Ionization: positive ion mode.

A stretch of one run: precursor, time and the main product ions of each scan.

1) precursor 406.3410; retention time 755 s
98.008	405
141.986	999
183.995	594
224.967	495
250.961	388
266.973	456
266.989	815
278.001	330
307.002	747
320.007	605
360.340	368
364.095	460
364.123	406
388.106	580

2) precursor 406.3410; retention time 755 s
98.010	577
122.016	519
141.986	731
165.987	629
183.993	999
223.006	616
235.009	471
266.978	801
306.998	414
320.008	568
333.052	423
364.108	810
365.116	449
388.105	681

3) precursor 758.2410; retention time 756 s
73.051	75
147.071	338
149.051	203
207.039	147
221.092	264
267.008	101
281.060	999
282.060	189
283.058	60
326.975	252
341.028	459
342.028	114
355.079	79
415.048	74

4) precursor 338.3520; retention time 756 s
69.073	24
81.075	26
83.090	31
88.080	127
93.073	21
95.091	28
100.079	20
102.096	86
116.113	25
256.271	999
257.275	185

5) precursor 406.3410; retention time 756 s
81.024	301
98.007	573
141.983	999
165.988	730
248.967	457
249.968	241
250.987	441
266.978	597
306.999	597
308.005	425
319.995	429
360.335	437
364.105	630
388.104	552

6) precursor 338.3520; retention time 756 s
79.059	30
83.090	45
85.105	20
88.079	117
93.074	34
95.090	32
97.067	30
97.106	39
102.096	96
107.090	33
256.271	999
257.276	136

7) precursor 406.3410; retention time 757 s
141.984	999
147.128	304
182.985	230
183.996	252
197.125	279
224.968	639
264.978	162
290.979	162
292.007	250
306.987	286
308.997	207
320.007	414
364.108	493
365.236	169

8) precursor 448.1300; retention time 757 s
141.983	81
224.968	61
266.978	99
292.984	82
305.989	62
307.000	45
320.005	41
334.022	31
364.106	105
388.107	114
390.087	142
406.118	999
407.122	190
408.114	110

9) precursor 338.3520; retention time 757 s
79.057	24
81.073	41
83.089	70
88.079	109
93.074	56
95.088	31
97.068	21
97.105	46
102.096	119
107.091	49
121.103	25
256.271	999
257.276	140
338.357	21

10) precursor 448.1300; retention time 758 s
141.983	69
224.968	51
266.979	67
292.983	75
305.991	48
307.000	39
320.005	44
334.023	39
364.105	142
388.107	86
390.088	117
406.119	999
407.122	192
408.115	114

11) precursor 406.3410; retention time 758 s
122.062	152
141.982	999
142.989	142
165.984	214
183.993	197
193.116	129
224.967	446
248.975	269
264.984	428
266.985	312
307.001	473
320.006	397
364.108	397
388.107	409

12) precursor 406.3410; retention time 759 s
141.986	496
165.982	279
183.988	999
224.976	275
235.003	260
248.965	356
266.975	360
277.996	360
291.007	390
307.001	463
360.343	398
366.104	352
388.107	551
388.367	382

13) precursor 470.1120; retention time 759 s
109.107	35
116.058	110
133.102	60
141.983	59
145.105	42
163.144	30
166.890	26
172.120	136
230.254	37
239.093	46
341.030	36
432.383	44
455.286	28
470.114	999

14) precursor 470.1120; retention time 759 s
83.090	50
91.056	39
93.075	59
95.091	71
116.059	230
130.070	77
145.106	50
172.121	85
177.145	105
230.254	54
258.131	62
299.152	47
331.809	44
470.113	999

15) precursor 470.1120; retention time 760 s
80.053	80
88.082	87
105.073	92
107.057	58
116.059	473
172.125	124
173.116	57
260.238	71
281.144	64
326.957	64
365.659	60
428.105	103
458.346	60
470.113	999

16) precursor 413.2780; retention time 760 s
73.052	112
83.088	71
88.029	152
107.088	105
116.058	247
133.020	116
171.011	92
189.019	250
226.259	67
230.255	181
301.151	234
326.977	999
327.975	209
413.276	110

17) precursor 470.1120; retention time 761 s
79.064	44
91.051	103
116.057	226
172.123	222
189.173	43
200.068	41
201.100	124
230.194	43
281.031	72
286.038	43
337.872	74
342.995	44
376.066	48
470.111	999

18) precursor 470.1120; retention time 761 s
59.994	72
93.071	59
107.086	60
116.054	55
119.092	54
140.936	67
141.129	51
172.118	111
292.985	65
326.977	41
437.493	81
451.488	37
453.350	42
470.112	999

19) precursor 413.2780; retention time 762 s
59.995	119
97.108	108
107.086	225
116.056	774
171.014	208
172.117	87
189.008	101
189.015	236
189.027	325
205.018	119
254.286	139
301.148	972
326.974	999
327.983	162

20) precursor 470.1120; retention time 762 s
80.053	47
88.080	63
97.110	90
109.104	53
112.065	49
116.056	61
118.056	57
124.052	52
172.123	217
173.126	55
320.772	56
331.009	47
341.101	47
470.114	999

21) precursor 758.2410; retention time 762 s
73.050	94
147.071	385
149.051	262
207.039	202
221.091	362
267.008	156
281.059	999
282.060	253
283.057	96
326.975	310
341.027	523
342.028	144
355.080	93
415.048	105

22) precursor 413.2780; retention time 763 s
73.051	177
79.061	247
88.025	170
109.106	91
116.057	290
171.009	81
189.029	155
190.022	83
221.105	121
267.002	76
296.925	88
301.150	293
326.974	999
413.276	78

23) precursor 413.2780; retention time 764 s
73.051	203
84.088	165
88.027	176
116.056	177
171.009	142
189.024	220
201.129	116
215.080	78
301.152	150
302.158	110
326.977	999
327.973	205
328.965	110
328.985	85

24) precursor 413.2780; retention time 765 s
73.050	471
85.067	116
88.025	156
116.055	276
133.020	150
144.095	96
153.056	100
172.125	254
189.020	138
211.101	80
211.979	148
326.980	999
327.974	465
329.154	118

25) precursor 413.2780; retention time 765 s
83.083	69
88.028	99
116.058	418
171.011	73
189.025	176
189.035	51
194.016	45
215.133	55
221.007	45
249.967	131
301.154	58
324.993	50
326.974	999
327.975	233

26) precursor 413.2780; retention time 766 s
72.050	96
73.051	218
116.058	559
147.068	102
151.029	108
171.021	112
172.123	172
177.961	370
189.026	654
213.966	214
296.927	100
301.151	278
326.976	999
327.974	102

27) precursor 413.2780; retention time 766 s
67.054	124
81.071	91
88.018	147
88.026	195
116.056	800
171.013	464
172.014	193
189.021	879
190.027	199
246.235	104
301.148	999
302.158	155
326.978	902
327.977	213

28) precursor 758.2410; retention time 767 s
73.050	94
147.071	280
149.052	181
207.038	114
221.093	260
267.009	112
281.060	999
282.061	167
326.976	230
341.029	393
342.027	114
343.027	71
355.080	70
415.049	84

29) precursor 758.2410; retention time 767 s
147.071	356
149.050	195
184.072	110
221.092	411
267.009	231
268.998	91
281.061	999
282.064	191
299.071	101
326.983	327
341.027	659
342.027	133
355.071	199
415.053	229

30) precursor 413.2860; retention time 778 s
73.051	50
83.087	41
88.028	43
116.060	85
120.088	37
171.006	343
189.024	999
243.012	53
301.150	529
302.157	84
326.972	247
327.965	43
327.986	46
328.967	37

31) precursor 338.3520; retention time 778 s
69.074	595
79.058	451
81.074	763
83.089	999
91.058	373
93.074	874
95.090	796
97.069	545
97.105	840
107.090	580
109.106	310
111.085	378
121.106	450
135.121	317

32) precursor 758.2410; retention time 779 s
73.051	85
147.071	363
149.051	238
207.039	159
221.092	313
267.007	136
281.060	999
282.060	217
283.057	83
326.975	279
341.028	538
342.029	115
355.079	77
415.048	88

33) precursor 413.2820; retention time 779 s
71.089	73
73.048	207
88.027	88
116.059	200
128.154	86
133.021	133
171.011	257
172.120	162
189.020	968
190.022	114
301.149	999
302.148	135
326.977	367
413.283	398

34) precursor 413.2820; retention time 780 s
73.050	120
88.023	603
103.056	114
116.057	221
118.053	121
151.035	176
171.013	347
189.023	919
190.029	157
236.048	104
301.151	773
326.975	999
327.971	260
413.278	423

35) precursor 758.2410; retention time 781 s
73.051	79
147.071	369
149.051	232
207.039	173
221.092	355
267.008	122
281.060	999
282.060	238
283.057	85
326.975	269
341.028	528
342.028	135
355.080	85
415.049	94

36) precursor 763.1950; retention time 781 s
147.071	12
149.052	11
207.041	7
209.032	6
221.093	8
281.060	21
282.059	13
283.059	29
284.060	12
285.056	5
341.028	6
342.029	6
343.026	12
763.195	999

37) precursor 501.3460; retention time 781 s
147.071	510
149.050	284
248.996	236
265.026	326
281.060	977
282.069	128
325.004	69
326.973	384
327.975	72
425.327	357
457.355	134
458.352	61
471.335	80
501.348	999

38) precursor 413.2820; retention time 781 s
73.051	100
93.074	138
102.059	77
116.054	706
171.013	281
185.132	94
189.023	999
264.111	73
301.144	966
302.147	187
326.976	924
327.970	106
334.136	96
413.276	435

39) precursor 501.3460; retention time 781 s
73.051	79
147.070	479
149.051	289
221.091	69
240.243	116
248.999	121
265.028	436
281.061	875
282.059	199
326.975	266
425.327	315
457.362	199
471.337	129
501.346	999

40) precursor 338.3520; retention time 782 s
69.073	633
79.058	553
81.074	692
83.090	999
91.058	308
93.074	879
95.090	911
97.069	518
97.105	807
107.090	636
109.106	319
111.085	303
121.106	470
135.122	324

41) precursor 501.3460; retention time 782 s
73.048	68
147.072	229
149.050	128
248.999	63
265.026	169
266.028	66
281.059	368
282.061	62
326.975	182
327.975	57
425.327	199
457.359	122
471.337	100
501.349	999

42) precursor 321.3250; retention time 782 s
67.059	207
79.058	401
81.075	515
83.090	297
93.074	349
95.089	998
97.105	244
109.106	368
135.125	219
205.028	245
248.998	999
250.983	331
265.028	714
281.062	309

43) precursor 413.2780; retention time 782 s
73.047	205
116.057	598
117.060	135
151.026	101
168.981	115
171.011	341
172.122	150
189.023	999
190.027	146
207.081	148
301.148	870
326.978	986
382.988	128
413.279	304

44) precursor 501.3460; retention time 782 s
73.051	67
147.071	206
149.051	124
249.002	80
265.029	156
281.059	358
299.070	55
326.975	165
425.328	198
426.332	58
457.346	85
458.357	57
471.338	79
501.350	999

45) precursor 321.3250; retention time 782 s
67.055	190
69.072	232
79.059	225
81.074	454
83.089	268
93.075	370
95.090	802
97.105	271
109.104	185
205.025	261
248.998	999
250.975	205
265.029	918
281.064	496

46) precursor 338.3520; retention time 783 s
69.074	577
79.058	520
81.074	718
83.090	999
93.074	856
95.090	896
97.069	457
97.105	799
100.080	279
107.090	604
109.106	344
111.086	322
121.106	435
135.122	327

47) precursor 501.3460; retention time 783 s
147.072	110
149.052	51
221.091	27
240.235	28
248.994	44
265.026	62
281.060	200
282.063	47
326.977	70
425.330	100
426.332	49
457.358	80
471.339	125
501.347	999

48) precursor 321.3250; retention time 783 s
67.058	185
79.059	177
81.076	297
93.076	264
95.090	552
205.021	210
207.035	173
248.996	999
249.997	223
250.981	253
265.028	844
266.028	226
281.063	325
282.064	231

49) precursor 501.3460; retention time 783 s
147.073	62
149.051	38
265.027	47
281.058	147
326.977	42
327.974	16
425.328	110
426.335	20
428.341	14
457.356	64
469.316	21
471.336	88
472.343	14
501.348	999

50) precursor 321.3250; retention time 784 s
69.073	202
81.074	209
83.089	283
93.073	186
95.088	387
191.005	217
205.024	183
248.997	999
249.997	197
250.972	278
265.030	903
266.027	273
267.017	258
281.062	662

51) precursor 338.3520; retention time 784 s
69.074	635
79.058	475
81.074	744
83.090	999
91.058	325
93.074	943
95.089	856
97.069	569
97.105	839
100.080	318
107.090	592
109.106	353
111.085	338
121.106	449

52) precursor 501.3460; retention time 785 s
147.071	21
149.050	17
265.026	17
281.060	42
282.063	11
425.329	103
426.331	37
427.347	24
457.356	80
458.362	21
469.314	22
471.336	147
472.337	35
501.348	999

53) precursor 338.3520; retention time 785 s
69.074	466
79.058	488
81.074	739
83.090	999
91.057	255
93.074	815
95.090	860
97.069	501
97.105	908
107.090	607
109.106	349
111.086	246
121.106	443
135.122	289

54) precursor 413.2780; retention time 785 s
73.053	168
74.063	144
88.027	102
91.062	309
116.059	696
120.070	100
147.074	190
171.011	127
172.122	104
189.021	215
190.034	104
301.155	387
326.976	999
338.999	112

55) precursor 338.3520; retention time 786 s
69.074	519
79.059	425
81.073	709
83.089	999
91.058	290
93.074	856
95.090	706
97.068	508
97.105	891
100.080	318
107.089	577
109.105	308
121.106	318
135.122	294

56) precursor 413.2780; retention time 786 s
74.062	145
91.058	173
102.061	138
116.053	223
116.061	107
120.066	138
151.031	132
171.017	141
172.123	110
189.025	209
301.144	125
326.977	999
327.971	301
383.965	110

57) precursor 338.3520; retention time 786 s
69.074	299
79.058	506
81.074	751
83.090	750
93.074	843
95.089	999
97.069	521
97.105	684
100.079	320
107.089	685
109.105	362
111.085	268
121.106	337
135.122	355

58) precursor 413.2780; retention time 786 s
73.051	267
84.049	172
88.026	292
91.059	193
116.056	765
120.070	97
172.123	129
189.019	379
214.066	104
296.925	129
301.149	336
326.975	999
327.973	153
413.284	192

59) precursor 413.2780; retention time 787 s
73.051	142
88.027	162
91.058	520
102.056	80
109.051	68
116.058	587
147.066	116
172.124	105
189.025	185
268.279	76
301.148	139
326.975	999
328.965	60
413.276	113

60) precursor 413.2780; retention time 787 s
73.050	308
74.063	134
88.026	138
91.058	732
93.068	74
95.080	166
116.057	310
120.072	111
136.131	103
172.124	82
189.022	103
326.975	999
327.973	232
328.977	74

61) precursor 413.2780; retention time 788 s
73.049	192
74.064	115
91.059	742
102.061	143
116.058	355
124.081	96
171.133	134
189.017	332
191.129	160
326.973	999
327.975	124
328.981	96
374.340	117
380.250	98

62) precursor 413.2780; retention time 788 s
73.050	275
88.029	95
91.057	778
93.073	125
95.088	94
116.056	315
120.072	216
151.080	150
171.014	113
172.115	94
189.023	219
301.144	85
326.975	999
327.974	226

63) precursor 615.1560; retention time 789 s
223.090	6
269.005	6
270.986	5
283.057	6
615.155	999

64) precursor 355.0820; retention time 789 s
73.051	696
87.048	43
178.971	54
222.943	172
250.977	999
251.972	123
252.957	543
254.928	41
254.951	60
267.006	604
268.008	244
268.978	38
269.002	313
287.008	74

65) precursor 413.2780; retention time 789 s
73.050	85
91.058	499
95.088	100
102.061	75
116.061	198
120.070	176
151.081	166
171.012	79
252.963	75
267.010	88
301.148	97
317.323	90
326.970	999
327.973	208

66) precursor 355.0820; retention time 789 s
73.051	869
74.051	59
95.087	53
222.943	153
224.914	70
250.976	999
251.975	215
252.958	451
253.961	123
254.954	60
267.006	808
268.007	127
268.998	275
270.995	83

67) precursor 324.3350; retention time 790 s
69.074	15
84.083	19
86.100	561
87.103	27
140.111	19
142.127	17
156.143	24
324.336	999

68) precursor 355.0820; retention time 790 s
73.051	830
74.051	159
178.975	114
222.944	129
250.974	999
251.978	219
252.957	419
252.978	117
253.961	66
254.935	105
267.006	686
268.008	157
268.993	266
285.015	45

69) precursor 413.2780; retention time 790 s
73.052	93
74.063	46
91.059	163
102.063	57
116.059	142
119.090	53
120.068	53
172.121	99
189.025	128
264.181	74
326.976	999
327.972	248
328.981	126
377.298	87

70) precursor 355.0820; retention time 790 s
73.051	698
178.972	115
207.004	78
222.943	144
250.976	999
251.975	143
252.963	431
253.950	56
254.952	96
267.008	842
268.011	144
268.992	279
269.990	82
270.984	72

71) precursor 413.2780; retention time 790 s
73.051	144
91.058	226
93.067	82
102.059	170
109.105	101
116.058	257
128.151	97
133.026	85
151.082	155
189.019	141
326.978	999
327.980	342
328.971	92
330.351	92

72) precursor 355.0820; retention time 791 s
73.050	860
74.050	82
222.945	166
240.956	74
250.977	999
251.975	285
252.961	442
252.980	95
253.959	74
254.941	120
267.007	938
268.005	226
268.990	224
269.007	85

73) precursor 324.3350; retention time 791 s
84.084	15
86.100	499
87.104	22
112.081	15
142.127	25
156.144	38
250.995	18
267.022	16
324.336	999

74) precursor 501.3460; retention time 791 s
147.071	33
149.049	42
265.029	32
281.060	85
282.058	15
326.977	35
425.329	108
426.331	28
427.346	18
457.357	81
458.362	27
469.320	20
471.339	66
501.348	999

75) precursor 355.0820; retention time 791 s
73.051	590
74.052	88
116.060	76
207.002	94
222.945	126
224.930	70
250.977	999
251.974	160
252.960	355
253.952	90
254.934	85
267.010	802
268.007	190
268.995	365

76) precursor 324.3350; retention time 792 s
84.084	15
86.101	496
87.104	15
112.079	15
140.111	21
142.128	23
156.143	31
170.158	13
249.998	13
250.986	28
252.965	11
267.024	13
324.336	999

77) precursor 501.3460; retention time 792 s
147.069	30
265.029	31
281.057	82
282.057	22
326.975	45
425.327	102
426.331	40
427.339	19
457.355	97
458.361	24
469.317	17
471.331	54
472.336	19
501.344	999

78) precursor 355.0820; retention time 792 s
73.051	525
74.051	56
178.972	55
222.944	136
250.976	999
251.974	104
252.957	428
253.965	52
254.943	115
267.009	753
268.006	141
268.990	187
269.008	64
270.981	47

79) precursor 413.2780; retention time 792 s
73.049	257
74.062	74
88.026	108
91.058	49
116.060	155
151.031	74
151.086	66
172.122	88
251.979	49
252.953	51
326.974	999
327.974	134
327.990	91
328.965	86

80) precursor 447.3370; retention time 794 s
91.059	716
93.074	915
95.090	579
105.074	999
107.090	424
119.090	545
131.090	530
133.106	447
143.090	485
145.107	894
159.121	506
171.123	429
183.123	521
185.139	407

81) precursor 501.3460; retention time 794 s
147.070	43
149.052	24
265.028	30
281.057	85
326.976	34
425.332	152
426.337	34
427.340	34
457.358	81
458.357	30
469.319	29
471.333	47
472.335	23
501.346	999

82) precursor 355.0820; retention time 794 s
73.050	778
178.973	53
222.944	119
224.937	50
250.975	999
251.975	218
252.961	446
254.949	90
267.007	838
268.007	131
268.991	336
269.988	67
279.754	43
287.010	40

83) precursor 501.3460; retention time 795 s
147.072	79
149.051	27
265.024	90
281.061	134
326.972	51
425.325	96
426.330	37
457.356	66
458.348	19
458.374	22
469.319	41
471.330	41
472.333	22
501.347	999

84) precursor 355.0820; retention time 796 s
73.051	744
178.969	47
222.945	72
224.929	48
250.974	999
251.977	198
252.961	513
253.957	67
254.940	53
267.007	819
268.007	207
268.996	304
269.984	58
313.340	87

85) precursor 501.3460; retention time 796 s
73.049	66
147.069	98
149.048	117
248.999	40
265.028	91
281.059	244
282.059	31
326.976	80
425.324	135
426.332	64
427.348	33
457.360	79
471.332	75
501.348	999

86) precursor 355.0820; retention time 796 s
73.051	801
74.050	103
178.971	99
222.942	199
250.976	999
251.977	183
252.959	430
253.953	97
254.936	92
267.008	900
268.008	189
268.989	307
269.009	89
313.337	222

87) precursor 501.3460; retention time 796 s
73.052	37
147.071	184
149.050	74
265.027	120
281.059	255
282.058	78
326.977	141
384.965	29
425.331	140
457.336	34
457.357	28
462.183	48
469.317	44
501.347	999

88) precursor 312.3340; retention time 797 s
71.090	7
72.048	43
85.105	9
95.088	7
100.080	23
102.095	51
114.096	5
116.111	104
117.114	8
130.127	36
144.143	10
312.335	999

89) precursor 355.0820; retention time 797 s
73.050	910
178.973	70
222.943	160
224.943	70
250.975	999
251.976	217
252.961	562
253.955	87
254.936	55
267.006	832
268.010	198
268.985	314
269.006	111
313.338	299

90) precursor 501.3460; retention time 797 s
73.050	63
147.071	171
149.051	44
150.050	35
247.090	40
248.996	80
265.023	174
266.032	33
281.060	176
326.979	72
425.330	67
457.360	41
471.337	82
501.346	999

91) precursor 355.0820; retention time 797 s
73.051	870
88.025	61
178.971	71
222.946	139
224.925	63
250.974	999
251.976	310
252.960	471
253.956	66
254.934	148
267.007	901
268.006	144
268.994	381
313.340	247
